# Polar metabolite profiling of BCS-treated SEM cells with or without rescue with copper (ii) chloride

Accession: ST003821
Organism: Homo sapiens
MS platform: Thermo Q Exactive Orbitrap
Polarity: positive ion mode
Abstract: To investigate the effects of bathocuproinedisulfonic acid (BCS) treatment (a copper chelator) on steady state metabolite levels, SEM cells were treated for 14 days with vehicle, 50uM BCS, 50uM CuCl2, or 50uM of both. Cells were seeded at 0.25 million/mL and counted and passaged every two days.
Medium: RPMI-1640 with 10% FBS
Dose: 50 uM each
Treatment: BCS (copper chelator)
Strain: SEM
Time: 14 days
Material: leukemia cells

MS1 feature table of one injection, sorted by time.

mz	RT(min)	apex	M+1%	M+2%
441.440	4.55	1.0e5	-	-
354.119	4.55	1.0e5	-	-
137.071	4.55	9.3e4	-	-
163.148	4.55	7.0e4	-	-
184.060	4.55	6.8e4	-	-
170.093	4.55	6.6e4	-	-
210.134	4.58	3.9e5	-	-
418.125	4.58	1.9e5	-	-
146.081	4.58	9.9e4	-	-
234.149	4.58	9.4e4	-	-
316.175	4.58	7.7e4	-	-
158.190	4.60	4.1e5	-	-
409.942	4.60	1.9e5	-	-
382.981	4.60	1.7e5	-	-
178.050	4.60	9.7e4	-	-
818.926	4.60	8.4e4	-	-
260.076	4.60	8.1e4	-	-
232.081	4.60	8.1e4	-	-
223.064	4.60	8.0e4	-	-
267.050	4.60	7.9e4	-	-
136.076	4.60	6.8e4	-	-
111.055	4.62	5.3e5	-	-
382.015	4.62	3.1e5	-	-
173.092	4.62	3.1e5	-	-
400.241	4.62	1.2e5	-	-
243.097	4.62	1.1e5	-	-
188.129	4.62	1.0e5	-	-
90.218	4.62	1.0e5	-	-
176.092	4.62	8.8e4	-	-
124.039	4.62	8.7e4	-	-
195.138	4.62	8.0e4	-	-
196.060	4.62	7.6e4	-	-
414.978	4.65	1.8e5	-	-
146.117	4.65	1.3e5	-	-
154.050	4.65	6.7e4	-	-
173.044	4.67	5.7e5	-	-
155.034	4.67	4.4e5	-	-
576.003	4.67	3.0e5	-	-
151.112	4.67	1.4e5	-	-
242.066	4.67	1.4e5	-	-
393.290	4.67	1.4e5	-	-
354.012	4.67	9.7e4	-	-
143.107	4.67	8.3e4	-	-
213.148	4.67	7.4e4	-	-
198.149	4.67	7.4e4	-	-
157.061	4.70	2.0e5	-	-
302.086	4.70	9.4e4	-	-
397.980	4.70	8.4e4	-	-
169.122	4.70	7.3e4	-	-
120.065	4.72	6.2e5	-	-
198.087	4.72	1.7e5	-	-
198.076	4.72	8.6e4	-	-
406.013	4.72	8.6e4	-	-
87.044	4.72	6.9e4	-	-
241.154	4.75	5.1e5	17	-
180.065	4.75	3.5e5	-	-
202.107	4.75	1.9e5	-	-
381.991	4.75	1.8e5	-	-
253.082	4.75	1.0e5	-	-
203.055	4.75	8.3e4	-	-
130.050	4.77	2.6e5	-	-
162.055	4.77	2.4e5	-	-
243.061	4.77	1.1e5	-	-
227.102	4.77	8.5e4	-	-
338.018	4.77	8.1e4	-	-
213.123	4.77	7.7e4	-	-
348.993	4.79	4.7e5	-	-
414.050	4.79	3.4e5	-	-
192.087	4.79	1.9e5	-	-
245.095	4.79	1.8e5	-	-
409.951	4.79	1.5e5	-	-
271.095	4.79	9.8e4	-	-
188.184	4.79	8.6e4	-	-
174.057	4.79	8.2e4	-	-
172.141	4.79	7.9e4	-	-
330.007	4.79	7.2e4	-	-
205.191	4.79	7.0e4	-	-
350.002	4.82	5.6e5	-	-
185.117	4.82	7.5e4	-	-
161.096	4.82	7.5e4	-	-
193.083	4.84	1.7e5	-	-
461.206	4.84	1.1e5	-	-
313.175	4.84	1.1e5	-	-
301.088	4.84	9.5e4	-	-
206.066	4.84	9.0e4	-	-
233.065	4.84	8.3e4	-	-
346.978	4.87	4.3e5	-	-
165.066	4.87	1.4e5	-	-
215.139	4.87	1.3e5	-	-
410.993	4.87	1.1e5	-	-
320.045	4.87	1.0e5	-	-
81.045	4.87	8.6e4	-	-
272.185	4.87	6.7e4	-	-
187.180	4.89	6.4e5	-	-
221.121	4.89	4.1e5	-	-
198.113	4.89	8.7e4	-	-
229.154	4.92	1.4e5	-	-
403.003	4.92	1.3e5	-	-
158.081	4.92	1.1e5	-	-
130.123	4.92	8.4e4	-	-
502.243	4.92	8.2e4	-	-
153.042	4.94	3.7e5	-	-
537.166	4.94	1.1e5	-	-
311.179	4.94	1.0e5	-	-
84.044	4.94	9.1e4	-	-
779.968	4.94	7.1e4	-	-
195.076	4.94	7.0e4	-	-
248.160	4.96	1.1e5	-	-
320.022	4.96	9.4e4	-	-
148.064	4.96	8.6e4	-	-
117.070	4.96	7.3e4	-	-
119.085	4.96	6.7e4	-	-
231.097	4.99	4.5e5	-	-
545.037	4.99	2.8e5	-	-
182.048	4.99	7.2e4	-	-
183.076	5.01	2.2e5	-	-
869.937	5.01	1.8e5	-	-
818.926	5.01	7.9e4	-	-
132.102	5.01	6.8e4	-	-
230.138	5.04	1.1e5	-	-
461.205	5.04	8.6e4	-	-
293.195	5.04	8.4e4	-	-
337.013	5.04	8.0e4	-	-
168.138	5.04	7.2e4	-	-
414.042	5.06	6.9e5	-	-
398.009	5.06	2.5e5	-	-
418.131	5.06	2.0e5	-	-
604.056	5.06	1.3e5	-	-
544.033	5.09	8.2e5	-	-
562.055	5.09	2.8e5	-	-
362.973	5.09	1.9e5	-	-
122.006	5.09	1.9e5	-	-
581.008	5.09	1.4e5	-	-
132.065	5.09	1.3e5	-	-
193.159	5.09	1.1e5	-	-
340.030	5.09	7.2e4	-	-
197.117	5.09	7.0e4	-	-
175.148	5.09	6.9e4	-	-
107.070	5.09	6.5e4	-	-
414.050	5.11	3.3e5	-	-
173.038	5.11	1.4e5	-	-
91.054	5.11	1.3e5	-	-
199.116	5.11	1.2e5	-	-
279.093	5.11	1.2e5	-	-
573.085	5.11	1.1e5	-	-
764.985	5.11	1.0e5	-	-
206.066	5.11	1.0e5	-	-
815.967	5.11	9.6e4	-	-
212.090	5.11	9.2e4	-	-
176.106	5.13	2.4e5	-	-
131.049	5.13	2.3e5	-	-
442.036	5.13	1.4e5	-	-
569.171	5.13	1.4e5	-	-
152.107	5.13	1.2e5	-	-
181.122	5.13	8.6e4	-	-
118.065	5.16	2.6e5	-	-
572.082	5.18	4.9e5	-	-
158.090	5.18	4.0e5	-	-
353.116	5.18	2.8e5	-	-
409.938	5.18	2.1e5	-	-
103.054	5.18	1.6e5	-	-
169.085	5.18	1.5e5	-	-
174.107	5.18	1.1e5	-	-
139.075	5.18	1.1e5	-	-
372.318	5.18	8.8e4	-	-
111.081	5.21	6.7e5	-	-
103.500	5.21	4.4e5	-	-
140.079	5.21	3.4e5	-	-
415.971	5.21	2.3e5	-	-
73.065	5.21	1.7e5	-	-
90.218	5.21	1.4e5	-	-
233.174	5.21	1.4e5	-	-
413.910	5.21	1.3e5	-	-
332.999	5.21	8.1e4	-	-
245.113	5.21	8.1e4	-	-
90.329	5.21	8.0e4	-	-
174.113	5.21	7.6e4	-	-
103.955	5.21	7.6e4	-	-
250.092	5.21	7.3e4	-	-
176.107	5.23	2.2e5	-	-
176.122	5.23	2.1e5	-	-
217.140	5.23	1.5e5	-	-
201.123	5.23	1.1e5	-	-
114.072	5.23	1.1e5	-	-
191.027	5.23	1.0e5	-	-
89.071	5.23	1.0e5	-	-
338.342	5.23	9.8e4	-	-
177.055	5.23	9.3e4	-	-
151.061	5.23	7.6e4	-	-
153.066	5.26	2.0e5	-	-
178.118	5.26	1.6e5	-	-
228.232	5.26	1.2e5	-	-
413.781	5.26	1.0e5	-	-
401.985	5.26	9.3e4	-	-
126.055	5.26	8.6e4	-	-
261.242	5.26	6.9e4	-	-
98.077	5.26	6.7e4	-	-
142.050	5.28	1.6e5	-	-
354.012	5.28	1.2e5	-	-
156.102	5.28	8.6e4	-	-
112.039	5.28	7.8e4	-	-
445.175	5.30	1.3e5	-	-
170.118	5.30	8.8e4	-	-
280.100	5.30	8.4e4	-	-
502.242	5.33	1.1e5	-	-
328.010	5.33	1.1e5	-	-
195.088	5.33	9.4e4	-	-
320.022	5.33	8.5e4	-	-
197.153	5.33	7.7e4	-	-
171.101	5.33	6.8e4	-	-
155.081	5.35	4.6e5	-	-
103.500	5.35	4.3e5	-	-
259.092	5.35	1.3e5	-	-
245.095	5.35	1.1e5	-	-
235.169	5.35	1.1e5	-	-
101.071	5.35	1.0e5	-	-
279.179	5.35	7.9e4	-	-
103.625	5.35	7.3e4	-	-
90.108	5.38	4.8e5	-	-
111.055	5.38	3.4e5	-	-
144.102	5.38	2.3e5	-	-
810.035	5.38	2.2e5	-	-
137.071	5.38	1.8e5	-	-
191.128	5.38	1.0e5	-	-
362.155	5.38	9.1e4	-	-
314.147	5.38	8.7e4	-	-
134.081	5.38	7.5e4	-	-
87.044	5.38	7.1e4	-	-
413.959	5.40	5.8e5	-	-
414.058	5.40	4.0e5	-	-
330.007	5.40	1.1e5	-	-
537.168	5.40	8.2e4	-	-
388.340	5.40	7.6e4	-	-
165.996	5.43	1.8e5	-	-
187.071	5.45	2.5e5	-	-
452.322	5.45	1.4e5	-	-
293.195	5.45	9.2e4	-	-
71.085	5.45	7.2e4	-	-
251.000	5.47	1.7e5	-	-
133.086	5.47	7.8e4	-	-
418.124	5.50	3.6e5	-	-
169.122	5.50	8.5e4	-	-
159.076	5.52	2.7e5	-	-
103.955	5.52	7.4e4	-	-
163.071	5.55	2.2e5	-	-
131.162	5.55	1.3e5	-	-
213.123	5.55	1.2e5	-	-
664.454	5.55	7.7e4	-	-
315.174	5.57	2.7e5	29	-
778.964	5.57	1.9e5	-	-
392.983	5.57	1.8e5	-	-
234.144	5.57	1.6e5	-	-
169.061	5.57	1.3e5	-	-
400.240	5.57	8.5e4	-	-
158.117	5.59	6.9e5	-	-
814.970	5.59	2.6e5	-	-
397.980	5.59	1.5e5	-	-
181.122	5.59	9.7e4	-	-
180.145	5.59	9.3e4	-	-
144.065	5.59	8.0e4	-	-
212.164	5.59	7.8e4	-	-
535.091	5.62	6.5e5	25	-
89.995	5.62	4.6e5	-	-
413.951	5.62	3.2e5	-	-
380.983	5.62	3.1e5	-	-
211.169	5.62	1.4e5	-	-
169.019	5.62	1.2e5	-	-
173.128	5.62	1.1e5	-	-
314.146	5.62	1.0e5	-	-
338.018	5.62	9.6e4	-	-
191.027	5.62	9.0e4	-	-
215.102	5.62	7.5e4	-	-
132.097	5.64	1.7e5	-	-
760.953	5.64	1.6e5	-	-
133.099	5.64	1.3e5	-	-
610.179	5.64	1.3e5	-	-
140.107	5.64	1.2e5	-	-
401.986	5.64	1.1e5	-	-
90.330	5.64	6.6e4	-	-
380.962	5.67	3.8e5	-	-
102.091	5.67	8.5e4	-	-
132.107	5.69	1.4e5	-	-
172.141	5.69	7.9e4	-	-
320.999	5.72	1.8e5	-	-
140.125	5.72	8.3e4	-	-
106.086	5.74	1.3e5	-	-
417.996	5.76	6.3e5	23	-
418.008	5.76	6.1e5	-	-
103.500	5.76	5.4e5	-	-
89.995	5.76	5.4e5	-	-
184.006	5.76	5.3e5	-	-
350.986	5.76	2.7e5	-	-
122.006	5.76	1.7e5	-	-
90.218	5.76	1.7e5	-	-
792.945	5.76	1.4e5	-	-
128.107	5.76	1.1e5	-	-
811.008	5.76	1.1e5	-	-
235.154	5.76	1.0e5	-	-
195.138	5.76	8.3e4	-	-
117.070	5.76	8.0e4	-	-
764.985	5.79	7.9e4	-	-
428.020	5.81	2.4e5	-	-
116.143	5.81	1.7e5	-	-
459.974	5.81	1.3e5	-	-
410.993	5.81	1.1e5	-	-
143.107	5.81	1.0e5	-	-
327.077	5.81	9.2e4	-	-
253.179	5.81	7.9e4	-	-
396.978	5.84	7.4e5	-	-
90.108	5.84	4.4e5	-	-
366.985	5.84	3.1e5	-	-
304.050	5.84	2.5e5	-	-
810.034	5.84	2.3e5	-	-
103.751	5.84	1.4e5	-	-
280.162	5.84	1.4e5	-	-
193.159	5.84	1.3e5	-	-
442.036	5.84	1.1e5	-	-
610.979	5.84	9.1e4	-	-
365.991	5.86	6.8e5	-	-
418.130	5.86	2.8e5	-	-
409.939	5.86	2.8e5	-	-
140.016	5.86	2.5e5	-	-
90.219	5.86	1.7e5	-	-
381.991	5.86	1.6e5	-	-
581.008	5.86	1.5e5	-	-
328.010	5.86	1.1e5	-	-
160.043	5.86	9.4e4	-	-
202.144	5.86	7.3e4	-	-
140.034	5.86	7.3e4	-	-
141.066	5.89	8.6e5	-	-
215.066	5.89	6.5e5	-	-
146.980	5.89	5.8e5	-	-
383.000	5.89	4.2e5	-	-
199.983	5.89	4.1e5	-	-
403.003	5.89	2.8e5	-	-
309.126	5.89	2.3e5	-	-
174.076	5.89	2.3e5	-	-
209.092	5.89	2.1e5	-	-
182.190	5.89	1.4e5	-	-
127.050	5.89	1.3e5	-	-
244.053	5.89	1.2e5	-	-
168.065	5.89	1.2e5	-	-
697.015	5.89	1.1e5	-	-
199.108	5.89	1.1e5	-	-
406.014	5.89	1.0e5	-	-
102.055	5.91	5.9e5	-	-
155.081	5.91	3.9e5	-	-
118.082	5.91	3.3e5	-	-
118.090	5.91	2.6e5	-	-
217.082	5.91	2.4e5	-	-
271.038	5.91	2.2e5	-	-
118.081	5.91	2.0e5	-	-
178.050	5.91	1.7e5	-	-
378.101	5.91	1.4e5	-	-
274.092	5.91	1.2e5	-	-
199.071	5.91	1.1e5	-	-
230.066	5.91	9.6e4	-	-
388.341	5.91	8.3e4	-	-
153.042	5.93	4.9e5	-	-
280.102	5.93	3.9e5	-	-
631.799	5.93	3.4e5	-	-
672.827	5.93	2.0e5	-	-
302.988	5.93	1.8e5	-	-
123.080	5.93	1.4e5	-	-
188.092	5.93	1.4e5	-	-
353.022	5.93	1.2e5	-	-
90.547	5.93	1.1e5	-	-
461.206	5.93	1.1e5	-	-
245.077	5.93	1.1e5	-	-
113.023	5.93	1.0e5	-	-
283.092	5.93	8.8e4	-	-
285.071	5.93	8.7e4	-	-
103.955	5.93	7.5e4	-	-
403.117	5.93	7.3e4	-	-
108.044	5.93	6.8e4	-	-
491.982	5.96	6.1e5	-	-
227.055	5.96	2.4e5	-	-
240.142	5.96	1.0e5	-	-
764.985	5.96	9.8e4	-	-
338.018	5.96	9.5e4	-	-
125.096	5.96	8.9e4	-	-
299.073	5.96	8.5e4	-	-
169.049	5.96	8.1e4	-	-
136.076	5.96	7.8e4	-	-
493.979	5.96	7.3e4	-	-
319.019	5.98	8.2e5	16	-
204.086	5.98	5.6e5	-	-
244.081	5.98	3.2e5	-	-
185.044	5.98	3.0e5	-	-
273.108	5.98	2.8e5	-	-
150.000	5.98	2.3e5	-	-
223.060	5.98	1.5e5	-	-
245.065	5.98	1.5e5	-	-
157.049	5.98	1.3e5	-	-
267.084	5.98	1.1e5	-	-
124.021	5.98	8.9e4	-	-
177.055	5.98	8.7e4	-	-
536.095	5.98	8.0e4	-	-
684.196	5.98	7.2e4	-	-
173.044	6.01	5.7e5	-	-
